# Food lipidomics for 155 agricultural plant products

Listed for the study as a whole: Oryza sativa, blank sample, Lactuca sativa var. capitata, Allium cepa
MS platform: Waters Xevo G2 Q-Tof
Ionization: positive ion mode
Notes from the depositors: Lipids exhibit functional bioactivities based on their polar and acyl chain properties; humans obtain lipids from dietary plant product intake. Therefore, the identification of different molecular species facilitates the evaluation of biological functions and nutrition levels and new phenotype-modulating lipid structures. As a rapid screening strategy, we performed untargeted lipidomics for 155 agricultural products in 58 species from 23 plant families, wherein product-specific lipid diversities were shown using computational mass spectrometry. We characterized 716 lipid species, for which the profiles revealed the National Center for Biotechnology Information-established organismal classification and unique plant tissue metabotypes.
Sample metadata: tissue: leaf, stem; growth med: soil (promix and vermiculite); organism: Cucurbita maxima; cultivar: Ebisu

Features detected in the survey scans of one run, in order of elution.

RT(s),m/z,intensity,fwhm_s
505,710.481,4.9e2,2
505,892.541,3.5e2,4
505,207.161,3.3e2,2
505,763.711,1.5e3,2
505,712.490,6.4e2,6
505,766.658,4.9e2,2
505,1191.080,8.9e2,2
505,784.568,7.6e2,3
505,993.799,7.5e2,2
505,834.739,6.0e2,3
505,1271.039,3.8e2,1
506,723.669,3.2e2,2
506,780.561,3.0e2,3
506,893.545,9.4e2,2
506,1190.106,7.6e2,2
506,396.370,7.2e2,4
506,863.781,5.5e2,2
506,255.214,3.5e2,5
506,889.783,1.7e3,2
506,706.645,5.1e2,4
506,1044.831,4.7e2,2
506,837.770,4.4e2,1
507,1191.095,6.1e2,3
507,812.753,5.2e2,2
507,853.714,4.9e2,1
507,167.038,4.6e2,3
507,546.526,3.2e2,2
507,188.959,9.0e2,6
507,1268.996,5.3e2,6
507,1036.891,4.4e2,1
507,338.343,4.4e2,3
507,716.515,4.3e2,2
507,710.472,8.5e2,3
507,1190.067,7.9e2,3
507,410.380,4.0e2,4
507,779.528,3.4e2,5
507,889.798,1.2e3,5
507,756.557,7.2e2,4
507,545.492,6.9e2,3
507,241.199,4.6e2,3
507,1269.051,4.1e2,3
507,712.476,3.8e2,3
508,170.128,1.2e3,5
508,811.754,8.8e2,5
508,918.808,3.1e2,2
508,714.510,6.2e2,4
508,1269.025,5.5e2,3
508,766.638,4.0e2,3
509,810.754,1.5e3,9
509,171.150,6.0e2,3
509,876.810,5.2e2,1
509,854.739,4.8e2,4
509,1021.794,4.7e2,2
509,129.102,4.2e2,4
509,910.803,4.0e2,4
509,1142.367,3.5e2,5
509,965.786,3.3e2,3
509,912.806,3.0e2,2
509,993.783,8.7e2,5
509,982.906,4.5e2,3
509,886.804,3.1e2,3
509,916.799,6.5e2,1
510,763.719,1.6e3,5
510,706.652,5.7e2,2
510,895.560,5.4e2,2
510,965.812,4.2e2,1
510,338.338,5.6e2,1
510,852.755,5.6e2,3
510,1021.836,5.5e2,2
510,873.578,3.5e2,2
510,925.801,1.5e3,4
510,879.739,5.4e2,7
510,803.719,4.2e2,2
510,853.589,3.4e2,3
511,915.801,1.0e3,2
511,757.550,4.5e2,2
511,917.827,3.8e2,5
511,712.503,3.7e2,4
511,767.667,3.4e2,4
511,811.750,1.1e3,2
511,546.507,1.0e3,3
511,993.798,9.8e2,2
511,873.554,6.9e2,3
511,167.037,5.9e2,2
511,279.158,4.2e2,4
511,706.643,7.8e2,3
511,695.459,5.4e2,2
511,915.838,5.3e2,2
511,538.440,5.1e2,5
511,998.972,3.3e2,2
512,916.812,9.1e2,2
512,633.645,6.6e2,2
512,712.484,5.8e2,3
512,892.793,5.6e2,3
512,837.763,5.2e2,3
512,788.767,4.9e2,4
512,670.610,3.9e2,2
512,727.659,1.2e3,2
512,615.607,8.6e2,6
512,688.652,6.6e2,2
512,836.788,5.8e2,3
512,575.506,4.7e2,2
512,279.234,3.8e2,2
512,781.460,3.0e2,2
512,877.787,8.9e2,2
512,851.574,5.9e2,2
512,888.787,5.4e2,3
512,803.732,5.1e2,3
512,812.749,3.7e2,1
512,894.525,3.2e2,4
512,998.918,3.2e2,2
512,689.634,3.0e2,3
512,915.812,1.2e3,3
512,824.775,5.3e2,2
512,894.558,5.0e2,2
512,924.569,4.8e2,2
512,714.516,4.4e2,3
512,1022.794,3.4e2,2
512,892.518,3.4e2,6
512,784.554,3.3e2,2
513,410.387,9.5e2,5
513,836.751,9.0e2,3
513,852.771,5.9e2,2
513,781.481,4.1e2,5
513,995.762,3.0e2,2
513,573.491,8.2e2,2
513,690.509,7.5e2,9
513,836.710,6.7e2,2
513,689.495,5.1e2,3
513,779.481,3.1e2,2
513,727.667,1.3e3,4
513,994.877,1.2e3,1
513,669.615,9.6e2,4
513,664.596,8.0e2,3
513,338.345,5.7e2,2
513,788.750,5.4e2,2
513,616.616,4.4e2,4
513,688.620,4.4e2,3
513,167.031,3.5e2,6
513,712.661,1.2e3,6
513,993.786,1.2e3,2
513,925.584,9.3e2,3
513,710.468,5.0e2,3
514,830.720,1.4e3,3
514,712.670,1.3e3,3
514,756.557,7.9e2,4
514,1194.121,5.5e2,2
514,731.635,4.8e2,3
514,711.500,4.6e2,3
514,785.565,4.1e2,2
514,1287.175,4.1e2,3
514,716.515,3.3e2,5
514,923.579,5.3e2,4
514,393.355,4.7e2,5
514,862.775,4.5e2,3
514,171.155,3.4e2,6
514,1196.115,3.2e2,4
514,836.761,1.3e3,5
514,893.537,6.6e2,3
515,849.750,1.3e3,3
515,872.577,1.2e3,13
515,830.709,1.1e3,4
515,279.228,6.9e2,4
515,1196.146,6.0e2,3
515,1077.931,5.7e2,2
515,829.700,5.0e2,2
515,942.841,4.9e2,2
515,688.652,4.5e2,2
515,836.777,1.1e3,3
515,1005.779,7.6e2,2
515,1076.936,5.0e2,1
515,711.695,5.0e2,2
515,369.348,5.0e2,4
515,774.738,4.8e2,3
515,665.608,3.9e2,2
515,873.570,3.6e2,1
516,1004.790,9.7e2,2
516,692.515,4.0e2,4
516,171.146,3.1e2,1
516,682.652,3.0e2,3
516,959.819,9.6e2,4
516,675.597,5.9e2,5
516,1035.882,1.2e3,2
516,710.682,6.0e2,5
516,778.536,5.3e2,7
516,732.648,3.3e2,3
516,1036.910,3.0e2,4
516,709.579,5.6e2,2
516,824.754,4.7e2,4
517,1004.780,8.8e2,3
517,905.762,5.5e2,2
517,784.550,3.7e2,1
517,836.791,3.4e2,3
517,915.809,9.1e2,2
517,916.827,7.4e2,3
517,837.772,6.7e2,7
517,338.341,5.2e2,3
517,1036.866,4.7e2,5
517,960.840,4.6e2,3
517,863.802,3.7e2,7
